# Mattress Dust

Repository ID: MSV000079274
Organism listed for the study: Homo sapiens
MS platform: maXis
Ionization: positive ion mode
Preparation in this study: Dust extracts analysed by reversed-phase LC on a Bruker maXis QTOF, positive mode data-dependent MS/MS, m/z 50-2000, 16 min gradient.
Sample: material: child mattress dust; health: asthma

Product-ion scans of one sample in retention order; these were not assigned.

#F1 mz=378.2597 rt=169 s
# large, over 25%
199.132	318.226
# medium, 5 to 25%
200.135	319.228
# small, up to 5%
109.102

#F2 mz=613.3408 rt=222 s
# large, over 25%
613.341

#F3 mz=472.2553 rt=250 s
# large, over 25%
472.255
# medium, 5 to 25%
469.750	177.116
# small, up to 5%
469.254

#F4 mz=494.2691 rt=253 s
# large, over 25%
494.268
# medium, 5 to 25%
491.266
# small, up to 5%
491.765	492.269

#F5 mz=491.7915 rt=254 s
# large, over 25%
177.112	133.086

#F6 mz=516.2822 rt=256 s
# large, over 25%
516.281
# medium, 5 to 25%
513.774
# small, up to 5%
133.085

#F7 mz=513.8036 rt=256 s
# large, over 25%
144.077	133.087

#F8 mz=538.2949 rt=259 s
# large, over 25%
538.294
# medium, 5 to 25%
536.292	133.088	535.290

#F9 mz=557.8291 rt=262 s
# large, over 25%
133.085

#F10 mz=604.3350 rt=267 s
# large, over 25%
604.333
# medium, 5 to 25%
166.092	133.089

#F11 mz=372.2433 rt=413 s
# large, over 25%
372.243
# medium, 5 to 25%
356.213	268.262	357.214
# small, up to 5%
269.266	251.158

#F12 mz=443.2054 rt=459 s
# large, over 25%
443.203
# medium, 5 to 25%
142.938	383.277
# small, up to 5%
193.063

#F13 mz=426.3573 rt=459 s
# large, over 25%
307.262
# medium, 5 to 25%
308.267	426.356	342.266
# small, up to 5%
123.116

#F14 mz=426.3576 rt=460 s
# large, over 25%
307.260	426.355	308.264
# medium, 5 to 25%
95.087	109.101	123.116	309.274

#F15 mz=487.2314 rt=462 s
# large, over 25%
487.230	419.177
# medium, 5 to 25%
401.165	437.187	365.142	142.940	383.155	367.283	420.179	438.189

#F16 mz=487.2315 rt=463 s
# large, over 25%
487.229
# medium, 5 to 25%
419.174	401.164	383.154	437.188	142.938	427.300	367.275
# small, up to 5%
365.147	420.179

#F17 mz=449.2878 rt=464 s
# large, over 25%
449.287
# medium, 5 to 25%
401.158	365.144	419.177
# small, up to 5%
383.158	337.162	392.158	384.161

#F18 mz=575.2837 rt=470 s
# large, over 25%
575.281
# medium, 5 to 25%
495.318	455.328
# small, up to 5%
456.335

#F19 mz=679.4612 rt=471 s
# large, over 25%
679.461

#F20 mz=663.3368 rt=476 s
# large, over 25%
663.334
# medium, 5 to 25%
543.385	661.427
# small, up to 5%
661.382

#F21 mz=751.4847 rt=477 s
# large, over 25%
751.481
# medium, 5 to 25%
133.087

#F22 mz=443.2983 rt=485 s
# large, over 25%
443.296
# medium, 5 to 25%
441.317

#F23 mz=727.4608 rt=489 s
# large, over 25%
727.459
# small, up to 5%
641.356

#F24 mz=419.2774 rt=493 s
# large, over 25%
419.274
# medium, 5 to 25%
298.281	297.277
# small, up to 5%
333.170

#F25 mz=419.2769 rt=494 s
# large, over 25%
419.275
# medium, 5 to 25%
298.282	297.278
# small, up to 5%
127.037	299.294	293.137	333.166	416.367

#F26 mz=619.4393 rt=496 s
# large, over 25%
619.439
# medium, 5 to 25%
617.422

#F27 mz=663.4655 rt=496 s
# large, over 25%
663.464
# small, up to 5%
661.456

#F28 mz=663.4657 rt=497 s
# large, over 25%
663.466
# small, up to 5%
661.438

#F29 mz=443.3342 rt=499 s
# large, over 25%
443.333
# medium, 5 to 25%
441.321
# small, up to 5%
283.264	383.181

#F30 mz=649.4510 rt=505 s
# large, over 25%
649.449

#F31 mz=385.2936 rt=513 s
# large, over 25%
385.292
# medium, 5 to 25%
297.277
# small, up to 5%
298.344	299.347	134.116	298.280

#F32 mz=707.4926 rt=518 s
# large, over 25%
707.489

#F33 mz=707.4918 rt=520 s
# large, over 25%
707.490

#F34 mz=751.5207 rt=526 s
# large, over 25%
751.517

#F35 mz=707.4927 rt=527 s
# large, over 25%
707.489

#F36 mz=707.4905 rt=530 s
# large, over 25%
707.488
# medium, 5 to 25%
703.962

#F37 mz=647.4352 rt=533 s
# large, over 25%
647.433
# small, up to 5%
255.226

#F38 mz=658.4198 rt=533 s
# large, over 25%
658.417
# medium, 5 to 25%
133.085
# small, up to 5%
177.110	367.185

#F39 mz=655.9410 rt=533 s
# large, over 25%
177.112	166.088	133.086	144.076	333.186	283.186

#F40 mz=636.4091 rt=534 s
# large, over 25%
636.405
# medium, 5 to 25%
633.451	333.191	177.113
# small, up to 5%
144.076	166.086	463.245	133.084	377.214	634.426

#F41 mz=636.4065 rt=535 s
# large, over 25%
636.404
# small, up to 5%
633.431	133.087	166.088	634.435	177.109	188.103	289.160	367.181	333.183

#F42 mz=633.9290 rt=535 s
# large, over 25%
144.077	333.190	377.210	133.085	166.094	177.113

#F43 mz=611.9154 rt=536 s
# large, over 25%
133.085	177.110	333.186	166.090	289.162	144.076	378.213	419.226

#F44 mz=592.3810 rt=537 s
# large, over 25%
592.377
# small, up to 5%
144.075	377.213	188.100	289.161	589.425	177.111	589.383	210.117

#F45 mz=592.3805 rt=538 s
# large, over 25%
592.377
# medium, 5 to 25%
166.088
# small, up to 5%
144.074	133.087	334.185	188.099	333.183	590.395	177.113	331.170

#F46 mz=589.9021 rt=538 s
# large, over 25%
177.112	133.085	377.208	144.076	507.287	333.186	166.090	210.116	131.071	221.137

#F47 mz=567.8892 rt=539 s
# large, over 25%
177.110	133.086	144.077	333.186	289.160	377.213	375.195	378.219	166.085
# medium, 5 to 25%
465.255

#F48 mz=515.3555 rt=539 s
# large, over 25%
515.354
# small, up to 5%
513.338

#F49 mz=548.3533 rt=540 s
# large, over 25%
548.352
# small, up to 5%
133.085	377.214	333.180	144.077	177.110	545.345	166.091	545.850	421.239

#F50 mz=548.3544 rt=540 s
# large, over 25%
548.352
# small, up to 5%
133.086	177.112	144.075	377.213	166.090	333.187	210.115	525.287	545.848

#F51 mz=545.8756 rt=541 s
# large, over 25%
133.086	177.111	377.211	333.191	144.075	289.160	525.278	221.133	166.090	375.201

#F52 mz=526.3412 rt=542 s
# large, over 25%
526.338
# small, up to 5%
144.076	177.112	166.089	377.212	133.084	523.830	289.160	333.189	421.240

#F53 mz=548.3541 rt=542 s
# large, over 25%
548.350
# medium, 5 to 25%
546.399	133.085	144.079	545.398	177.109
# small, up to 5%
166.086	545.345	504.828	545.846

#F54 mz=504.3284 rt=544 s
# large, over 25%
504.325
# small, up to 5%
133.086	177.111	501.818	377.215	501.322	333.184	144.076	481.259	221.139

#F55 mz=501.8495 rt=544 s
# large, over 25%
133.086	144.076	177.111	377.212	333.189	166.088	178.113	481.262	221.136	188.099

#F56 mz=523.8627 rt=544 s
# large, over 25%
377.213	333.187	144.078	133.087	166.090	221.135	177.111	289.161	142.938

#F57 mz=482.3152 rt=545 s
# large, over 25%
482.313
# small, up to 5%
144.076	479.804	133.086	377.211	177.112	333.184	289.162	480.298	479.304

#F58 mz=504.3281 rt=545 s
# large, over 25%
504.325
# small, up to 5%
177.112	501.374	133.086	144.076	502.377	481.264	501.324	501.817	221.134

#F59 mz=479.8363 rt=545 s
# large, over 25%
177.110	333.187	144.077	133.086	289.163	377.216	166.088	419.225	221.137	457.292

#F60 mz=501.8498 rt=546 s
# large, over 25%
133.084	144.074	177.112	333.190	479.248	377.209	166.094	481.267	471.328

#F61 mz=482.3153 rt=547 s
# large, over 25%
482.313
# small, up to 5%
166.088	133.085	479.302	177.111	479.803	333.183	221.136	377.212	144.077

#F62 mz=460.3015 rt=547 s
# large, over 25%
460.300
# small, up to 5%
457.290	377.214	133.085	457.794	177.112	333.189	144.076	421.236	289.160

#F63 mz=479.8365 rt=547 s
# large, over 25%
177.111	144.076	333.185	133.087	377.213	166.087	289.161	221.139	419.227	102.069

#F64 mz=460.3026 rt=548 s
# large, over 25%
460.301
# small, up to 5%
458.291	177.111	377.209	457.324	457.795	133.086	457.285	437.242	144.077

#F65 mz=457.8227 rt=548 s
# large, over 25%
333.188	133.083	166.090	144.075	435.777	177.112	196.085	377.211	233.067	435.283

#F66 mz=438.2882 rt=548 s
# large, over 25%
438.286
# medium, 5 to 25%
436.281	435.781	435.277	133.085	413.767	436.786

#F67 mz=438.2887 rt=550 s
# large, over 25%
438.286
# medium, 5 to 25%
435.786	435.276	436.282
# small, up to 5%
145.016	251.080	377.210	189.044	133.089	436.779

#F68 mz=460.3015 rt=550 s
# large, over 25%
460.299
# medium, 5 to 25%
458.350	457.344	437.227	144.074

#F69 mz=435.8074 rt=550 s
# large, over 25%
413.264	277.094	233.070	189.042	144.078	413.768	391.249	133.082	207.048	321.118

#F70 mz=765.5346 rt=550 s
# large, over 25%
765.532

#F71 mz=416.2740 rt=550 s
# large, over 25%
416.271	413.764	414.266	133.085	189.047

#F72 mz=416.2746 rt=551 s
# large, over 25%
413.761	414.270	413.265	416.271	251.078	145.016	189.044

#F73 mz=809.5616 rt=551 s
# large, over 25%
809.558

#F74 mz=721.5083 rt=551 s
# large, over 25%
721.504

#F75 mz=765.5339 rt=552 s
# large, over 25%
765.531

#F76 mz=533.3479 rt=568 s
# large, over 25%
533.347
# medium, 5 to 25%
144.077	210.119	530.848
# small, up to 5%
333.192	133.087	531.407	221.141	530.339

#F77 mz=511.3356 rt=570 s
# large, over 25%
511.332
# medium, 5 to 25%
508.815
# small, up to 5%
144.078	508.328

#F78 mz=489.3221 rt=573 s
# large, over 25%
489.321
# medium, 5 to 25%
133.087	177.114
# small, up to 5%
333.188	481.261	486.820	144.077	377.211	486.318	188.102

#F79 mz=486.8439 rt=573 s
# large, over 25%
133.086	177.115	144.074	188.102	289.163	377.211	421.237	481.263	175.098	333.184

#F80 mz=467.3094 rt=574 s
# large, over 25%
467.306
# medium, 5 to 25%
166.090
# small, up to 5%
464.808	465.301	289.169	177.112	333.191	133.086	464.297	325.267

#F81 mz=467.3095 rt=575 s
# large, over 25%
467.307
# small, up to 5%
464.799	177.111	133.086	144.073

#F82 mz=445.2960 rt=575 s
# large, over 25%
445.293
# medium, 5 to 25%
442.788	442.275	404.230	443.289	219.178	420.785	133.085	325.268	220.174

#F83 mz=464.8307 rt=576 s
# large, over 25%
377.212	166.089

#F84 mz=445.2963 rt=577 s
# large, over 25%
445.292
# medium, 5 to 25%
442.791	442.287	133.083	443.284	131.071

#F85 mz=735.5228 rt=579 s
# large, over 25%
735.519
# small, up to 5%
134.087

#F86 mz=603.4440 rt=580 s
# large, over 25%
603.442

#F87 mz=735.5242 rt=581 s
# large, over 25%
735.520

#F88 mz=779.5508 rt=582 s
# large, over 25%
779.547

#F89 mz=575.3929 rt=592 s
# large, over 25%
575.391	573.433

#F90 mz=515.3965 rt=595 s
# large, over 25%
515.393

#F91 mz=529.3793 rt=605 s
# large, over 25%
529.404

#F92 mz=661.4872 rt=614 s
# large, over 25%
661.485

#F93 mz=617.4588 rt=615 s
# large, over 25%
617.457

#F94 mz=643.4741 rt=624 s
# large, over 25%
643.475

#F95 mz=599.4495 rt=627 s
# large, over 25%
599.448

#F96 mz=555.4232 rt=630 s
# large, over 25%
555.422
# small, up to 5%
553.414	553.869

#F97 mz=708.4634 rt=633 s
# large, over 25%
708.463
# medium, 5 to 25%
144.079	133.085	177.113
# small, up to 5%
471.327

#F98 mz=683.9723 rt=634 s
# large, over 25%
166.090	133.085	177.108	573.386	333.189	144.076

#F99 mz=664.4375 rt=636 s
# large, over 25%
664.434
# medium, 5 to 25%
177.111	188.100	289.156	133.087	166.090
# small, up to 5%
144.076

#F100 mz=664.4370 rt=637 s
# large, over 25%
664.432
# medium, 5 to 25%
166.087	144.074	177.112
